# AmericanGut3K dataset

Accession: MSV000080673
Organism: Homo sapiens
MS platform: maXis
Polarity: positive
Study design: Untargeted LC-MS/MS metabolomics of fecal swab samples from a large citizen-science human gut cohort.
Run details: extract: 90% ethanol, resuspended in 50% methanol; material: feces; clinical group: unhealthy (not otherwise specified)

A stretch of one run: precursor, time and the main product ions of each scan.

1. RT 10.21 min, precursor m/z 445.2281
191.091=0.190
341.197=0.131
353.215=0.190
355.987=0.137
357.182=0.150
399.235=0.399
400.246=0.203
403.241=0.137
443.306=0.627
443.338=1.000

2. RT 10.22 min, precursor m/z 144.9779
121.966=1.000
123.966=0.133
131.961=0.337

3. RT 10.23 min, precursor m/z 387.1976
78.971=0.065
106.967=0.071
241.114=0.047
252.966=0.041
341.122=0.041
341.196=0.148
385.090=0.053
385.253=0.408
385.295=0.122
387.199=1.000

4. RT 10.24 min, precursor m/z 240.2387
198.224=1.000
223.161=0.308

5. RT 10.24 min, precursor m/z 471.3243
147.107=0.039
158.958=0.051
167.064=0.039
221.131=0.051
229.218=0.059
245.227=0.041
367.269=0.069
456.353=0.039
468.553=0.054
471.328=1.000

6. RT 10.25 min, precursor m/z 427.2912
90.975=1.000
117.120=0.900
123.042=0.967
165.090=0.900
242.290=0.667
283.090=0.600
340.241=0.800
342.981=0.633
425.292=0.600
425.359=0.867

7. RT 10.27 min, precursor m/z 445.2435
112.120=0.051
183.057=0.051
208.952=0.044
243.291=0.049
313.195=0.043
399.234=0.175
400.239=0.056
443.285=0.063
443.337=0.291
445.242=1.000

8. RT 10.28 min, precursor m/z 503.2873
117.091=0.044
153.062=0.051
196.997=0.047
255.134=0.045
437.205=0.063
457.279=0.215
458.284=0.060
501.072=0.051
501.363=0.096
503.281=1.000

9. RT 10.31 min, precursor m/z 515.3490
87.044=0.643
195.097=0.547
256.261=0.595
404.964=0.547
407.178=0.571
411.268=0.690
412.273=0.643
513.115=0.643
513.218=0.643
513.504=1.000

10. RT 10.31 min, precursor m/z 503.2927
88.047=0.061
115.965=0.061
184.889=0.061
437.201=0.075
457.276=0.065
457.310=0.054
458.304=0.050
500.368=0.052
501.339=0.091
503.285=1.000

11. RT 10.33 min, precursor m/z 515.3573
209.112=0.064
254.766=0.058
283.262=0.051
447.025=0.053
473.196=0.048
512.377=0.086
512.495=0.069
513.282=0.061
513.452=0.067
515.356=1.000

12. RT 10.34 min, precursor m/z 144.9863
121.966=1.000
131.964=0.185
144.984=0.298

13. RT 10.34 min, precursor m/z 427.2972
90.976=0.193
117.099=0.090
191.103=0.064
287.103=0.057
357.184=0.064
408.339=0.076
425.304=0.087
425.348=0.067
425.446=0.074
427.302=1.000

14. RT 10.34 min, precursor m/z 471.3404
81.069=0.567
133.099=0.729
135.114=0.676
176.150=0.892
191.177=0.622
245.074=0.946
383.268=0.595
388.374=0.703
468.428=1.000
469.338=0.595

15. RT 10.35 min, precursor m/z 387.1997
107.970=0.068
133.088=0.085
205.197=0.073
299.116=0.068
341.193=0.161
348.959=0.075
385.254=0.118
385.296=0.206
385.361=0.073
387.200=1.000

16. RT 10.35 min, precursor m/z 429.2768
141.164=0.099
165.094=0.099
175.068=0.075
179.106=0.075
189.170=0.065
226.945=0.075
297.057=0.092
404.998=0.061
427.220=0.082
427.305=1.000

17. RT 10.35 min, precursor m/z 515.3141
135.969=0.774
218.907=0.968
283.263=0.903
285.106=0.742
382.180=0.774
432.996=0.742
495.826=0.838
512.386=0.871
512.533=0.903
513.147=1.000

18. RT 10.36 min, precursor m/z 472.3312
140.986=0.270
170.072=0.216
285.110=0.189
352.240=0.207
379.218=0.252
404.978=0.180
469.236=0.198
469.366=0.279
470.325=0.171
472.328=1.000

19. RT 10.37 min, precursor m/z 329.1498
90.974=1.000
135.084=0.351
158.968=0.474
189.043=0.281
212.115=0.438
263.126=0.386
327.159=0.281
327.176=0.316
327.264=0.333

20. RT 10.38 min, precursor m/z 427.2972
101.071=0.700
163.001=0.550
181.083=1.000
186.005=0.725
233.088=0.550
263.241=0.575
265.248=0.575
336.341=0.525
386.987=0.525
406.982=0.550

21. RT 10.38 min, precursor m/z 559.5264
168.076=0.625
277.166=0.714
321.264=0.607
515.311=1.000
526.339=0.661
546.287=0.714
556.393=0.679
557.017=0.821
557.364=1.000
557.437=0.750

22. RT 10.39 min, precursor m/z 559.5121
87.043=0.093
89.066=0.045
124.084=0.061
374.108=0.037
377.219=0.039
383.217=0.045
423.192=0.037
515.318=0.086
557.380=0.128
559.520=1.000

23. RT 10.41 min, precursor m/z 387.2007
159.111=0.064
243.120=0.096
283.153=0.079
341.202=0.196
343.170=0.068
371.241=0.077
385.222=0.068
385.257=0.222
385.298=0.158
387.200=1.000

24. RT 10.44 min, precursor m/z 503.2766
283.188=0.044
336.980=0.047
399.232=0.167
400.098=0.052
411.274=0.044
435.216=0.044
459.278=0.058
501.336=0.117
501.370=0.055
503.282=1.000

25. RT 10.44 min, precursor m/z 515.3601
158.970=0.034
220.165=0.031
283.261=0.030
415.220=0.032
435.364=0.039
468.398=0.034
470.326=0.031
512.411=0.045
512.508=0.062
515.358=1.000

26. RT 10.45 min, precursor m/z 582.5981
147.082=0.064
258.171=0.069
281.298=0.167
282.282=1.000
283.287=0.100
299.306=0.210
300.307=0.124
537.531=0.266
538.540=0.182
539.546=0.082

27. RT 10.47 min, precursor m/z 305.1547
90.980=0.572
118.975=0.714
133.102=1.000
147.116=0.678
170.119=0.786
285.195=0.893

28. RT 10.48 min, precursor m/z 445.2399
141.847=0.036
258.218=0.042
281.082=0.043
285.126=0.043
399.231=0.105
400.237=0.079
443.187=0.043
443.291=0.277
443.332=0.265
445.238=1.000

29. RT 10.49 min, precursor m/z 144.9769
121.965=1.000
126.963=0.049
131.962=0.335

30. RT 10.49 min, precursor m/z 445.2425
108.975=0.038
231.170=0.032
241.099=0.027
255.063=0.025
291.194=0.037
399.234=0.221
442.149=0.039
443.299=0.202
443.334=0.131
445.239=1.000

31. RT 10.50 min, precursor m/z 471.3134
145.101=0.562
150.098=0.583
286.974=0.583
369.089=0.666
400.990=0.792
468.418=0.792
468.993=0.604
469.274=0.562
469.310=1.000
469.344=0.646

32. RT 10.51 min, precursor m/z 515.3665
171.115=0.470
171.138=0.490
175.032=0.613
306.139=0.470
339.130=0.531
353.232=0.571
469.307=0.959
512.512=0.816
513.389=1.000
513.434=0.551

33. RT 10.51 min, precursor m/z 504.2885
169.120=0.126
357.188=0.116
393.352=0.130
427.233=0.130
444.495=0.144
457.283=0.242
458.275=0.121
475.301=0.293
488.793=0.135
504.283=1.000
